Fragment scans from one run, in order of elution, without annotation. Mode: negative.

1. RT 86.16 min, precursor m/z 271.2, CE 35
253.2:100 227.1:39 225.3:38 255.2:21 211.1:19 209.1:18 241.3:14 235.2:10 251.1:10 203.2:10 243.1:9 92.5:8 167.0:7 130.1:6 239.1:5 197.3:5 200.9:5 254.1:4 109.0:4 151.2:4 172.0:4 180.8:3 267.2:3 169.2:3 214.3:3 129.2:2 229.1:2

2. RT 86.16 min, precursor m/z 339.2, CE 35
321.3:100 183.0:35 323.3:32 295.3:10 309.1:4 184.1:4 293.3:3 225.1:3 271.3:2 212.2:2 277.2:2 268.3:2

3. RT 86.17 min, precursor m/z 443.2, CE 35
425.3:100 353.2:82 396.8:75 387.4:42 337.0:28 424.3:28 397.6:25 335.2:24 388.6:22 406.7:22 241.3:22 369.2:19 381.3:16 355.5:16 243.4:16 407.3:16 413.4:15 399.2:13 275.2:13 277.3:12 211.4:11 240.3:11 367.6:11 311.3:10 179.1:9 384.4:8 408.0:7 223.2:7

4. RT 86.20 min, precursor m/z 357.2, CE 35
339.3:100 341.2:20 323.2:10 299.3:4 313.2:4 285.4:3 269.3:3 257.3:3 311.4:3 297.4:3 271.1:2 315.3:2

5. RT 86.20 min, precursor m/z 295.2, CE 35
277.3:100 185.2:81 251.3:15 278.9:6 160.9:6 183.1:6 233.1:5 267.2:4 213.0:4 259.9:3 115.1:3 253.3:3 237.3:3

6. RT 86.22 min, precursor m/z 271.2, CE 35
253.2:100 225.3:58 226.8:27 227.5:16 209.3:16 235.1:15 241.2:12 211.2:11 197.2:8 255.3:7 251.5:7 130.1:5 254.0:4 148.8:4 223.3:4 230.2:4 156.8:3 199.4:3 185.1:3 179.8:3 139.1:3 257.0:2 256.1:2 175.1:2 203.1:2

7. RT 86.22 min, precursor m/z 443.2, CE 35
397.2:100 387.5:94 425.4:73 355.2:51 407.3:43 389.4:34 424.7:28 353.4:25 197.2:21 399.5:21 339.5:18 408.2:17 411.1:17 300.1:15 295.2:15 251.1:14 426.7:14 384.2:14 242.9:14 327.1:13 233.0:13 369.5:12 345.3:11 259.4:11 317.2:11 320.5:11 257.5:9 371.6:9

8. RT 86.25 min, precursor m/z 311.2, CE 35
183.0:100 293.3:47 249.3:29 311.2:22 184.0:20 267.2:15 197.0:13 247.2:10 198.2:9 251.1:6 239.2:6 227.5:6 243.1:4 185.0:4 211.0:4 141.2:3 253.2:3 217.4:3 275.0:3 265.1:3 273.0:2 295.2:2 277.0:2

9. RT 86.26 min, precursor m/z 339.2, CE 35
321.2:100 183.1:39 323.3:30 295.3:8 271.3:6 197.1:5 293.1:3 183.9:3 243.3:2

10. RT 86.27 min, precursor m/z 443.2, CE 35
387.4:100 397.2:79 399.5:75 425.2:58 353.4:47 355.4:44 277.1:39 424.4:37 325.6:31 398.6:30 383.3:28 327.1:27 389.5:21 407.4:21 413.4:20 322.1:18 381.4:17 305.3:16 408.2:15 174.8:15 358.6:15 311.3:13 410.2:13 141.1:13 330.2:12 183.0:12 385.2:12 163.1:10

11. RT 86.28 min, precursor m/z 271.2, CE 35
253.2:100 225.2:52 227.1:34 211.2:27 255.1:17 209.2:15 241.3:6 180.9:6 193.1:5 183.2:4 201.0:4 190.9:4 271.0:4 206.0:3 235.1:3 157.0:3 197.3:3 153.2:3 199.2:3 155.2:3 233.0:2 111.0:2

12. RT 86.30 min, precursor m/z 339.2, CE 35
321.3:100 183.0:31 323.3:26 295.1:14 271.4:6 197.1:6 184.0:5 254.9:4 311.3:4 170.1:3 267.0:3 275.4:2 281.1:2 293.4:2

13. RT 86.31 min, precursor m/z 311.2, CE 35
183.0:100 293.1:49 249.4:33 311.2:15 184.0:13 247.3:9 267.4:8 197.1:7 255.1:7 198.1:7 170.0:4 243.3:4 239.1:3 226.1:3 212.0:3 184.9:3 283.2:2 269.2:2 291.2:2 171.1:2

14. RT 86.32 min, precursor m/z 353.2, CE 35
335.2:100 337.2:19 259.3:13 183.1:9 309.2:4 277.3:4 334.5:4 317.4:4 311.3:3 295.5:2 325.3:2

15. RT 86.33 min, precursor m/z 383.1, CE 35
341.3:100 323.2:60 365.4:53 339.4:41 321.2:23 363.4:12 251.2:10 324.9:8 347.4:6 337.1:5 285.1:5 225.1:5 252.2:4 312.3:4 220.9:4 364.4:4 329.5:4 354.4:4 310.5:3 315.5:3 161.1:3 213.4:3 258.1:3 269.1:3 338.5:2 241.0:2 288.3:2 367.4:2

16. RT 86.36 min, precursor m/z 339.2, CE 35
321.3:100 183.0:39 323.4:21 184.0:7 295.3:6 275.4:4 297.4:3 225.4:3 239.5:3 305.6:3 294.6:2 311.2:2

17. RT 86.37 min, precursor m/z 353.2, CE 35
335.3:100 337.3:18 259.3:11 295.3:5 307.6:5 309.3:5 182.9:4 336.2:4 277.5:2 305.3:2

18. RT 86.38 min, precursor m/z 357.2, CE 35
341.3:100 343.2:6 315.3:4 342.1:2

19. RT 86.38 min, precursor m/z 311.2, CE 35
183.0:100 293.2:49 249.4:29 311.4:22 267.2:18 184.0:14 197.0:14 248.7:9 247.3:8 211.0:6 198.0:5 170.0:4 141.0:4 212.1:4 265.1:3 239.4:3 294.0:3 267.9:3 240.2:3 269.0:3 99.1:2 243.3:2 185.1:2

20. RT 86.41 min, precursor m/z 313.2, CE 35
295.3:100 269.2:40 197.2:39 251.4:34 199.1:26 253.2:20 297.2:18 267.2:12 255.2:9 183.2:7 213.2:7 184.9:7 185.9:7 198.5:7 249.2:7 285.3:6 238.2:6 241.4:6 277.1:5 219.3:5 209.3:4 239.3:4 274.9:4 225.3:3 211.4:3 199.8:3 187.0:2 156.8:2

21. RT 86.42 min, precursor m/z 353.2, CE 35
335.2:100 337.2:22 259.1:10 309.2:5 317.2:4 338.5:4 325.4:3 291.3:3 277.2:3 182.7:2 307.4:2

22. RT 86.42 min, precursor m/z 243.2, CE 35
225.1:100 197.2:72 199.1:54 226.0:37 181.1:25 227.1:23 215.2:16 157.3:13 213.1:13 183.2:10 145.3:8 92.7:7 201.1:7 206.9:6 125.2:6 129.9:6 85.0:6 223.4:4 163.1:4 176.8:4 175.0:4 137.1:4 76.6:3 179.1:3 185.3:3 73.3:3 153.2:2 243.0:2

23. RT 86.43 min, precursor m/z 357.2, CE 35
341.3:100 343.3:6 323.3:4 315.2:3 313.1:3

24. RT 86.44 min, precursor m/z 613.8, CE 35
567.3:100 595.5:67 596.2:20 525.4:19 569.4:19 540.1:19 578.3:19 576.3:17 273.1:16 541.4:15 471.2:9 581.4:9 599.2:9 314.2:8 386.8:8 267.4:8 427.2:8 413.3:7 523.3:7 484.4:7 292.2:7 598.4:7 559.2:7 268.7:6 227.1:6 426.3:6 546.0:6 533.9:6

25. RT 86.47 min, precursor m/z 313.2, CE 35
295.3:100 269.3:29 267.2:25 253.3:22 197.2:19 251.3:13 183.1:11 199.2:9 297.3:7 213.2:4 249.1:4 185.0:4 277.3:4 269.9:3 239.3:3 241.2:3 211.2:3 217.0:3 265.1:2

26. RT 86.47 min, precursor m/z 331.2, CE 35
313.4:100 295.3:12 303.4:9 251.3:7 287.3:7 257.3:6 315.2:5 299.3:4 253.1:4 267.9:3 271.4:3 239.8:3 197.3:3 241.1:3 108.7:2

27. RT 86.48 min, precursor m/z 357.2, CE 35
341.4:100 340.7:6 315.2:2

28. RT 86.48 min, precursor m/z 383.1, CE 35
341.3:100 365.2:59 323.1:43 321.4:22 339.5:18 337.3:9 251.1:7 347.3:6 298.2:5 315.2:5 221.1:4 357.4:4 179.1:4 269.0:4 247.1:4 291.2:4 295.4:4 243.9:3 303.5:3 304.4:3 338.2:3 313.5:3 340.2:3 252.2:3 255.4:3 299.3:2 287.2:2 149.1:2

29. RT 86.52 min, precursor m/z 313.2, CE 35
295.3:100 197.1:54 251.3:36 199.2:27 269.2:23 253.3:21 267.3:17 185.0:14 297.2:8 213.1:6 277.2:4 285.2:4 270.2:3 293.1:3 255.1:3 249.4:3 241.2:3 257.0:3 211.2:2 179.1:2 205.3:2

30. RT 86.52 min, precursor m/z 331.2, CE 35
313.4:100 312.8:28 251.3:16 285.0:13 268.3:10 287.3:7 221.3:5 295.3:5 235.0:5 261.7:5 259.1:5 175.7:4 223.3:4 239.9:4 247.1:3 162.8:3 185.4:3 315.0:3 253.0:3 267.4:3 269.3:3 311.3:3 294.1:3 229.2:2 239.2:2 314.1:2 289.1:2

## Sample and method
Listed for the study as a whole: food metagenome, blank sample
Acquired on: LTQ-FT (Thermo Fisher Scientific)
Sample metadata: food: Lactic acid bacteria beverages; organism: food metagenome
Dataset: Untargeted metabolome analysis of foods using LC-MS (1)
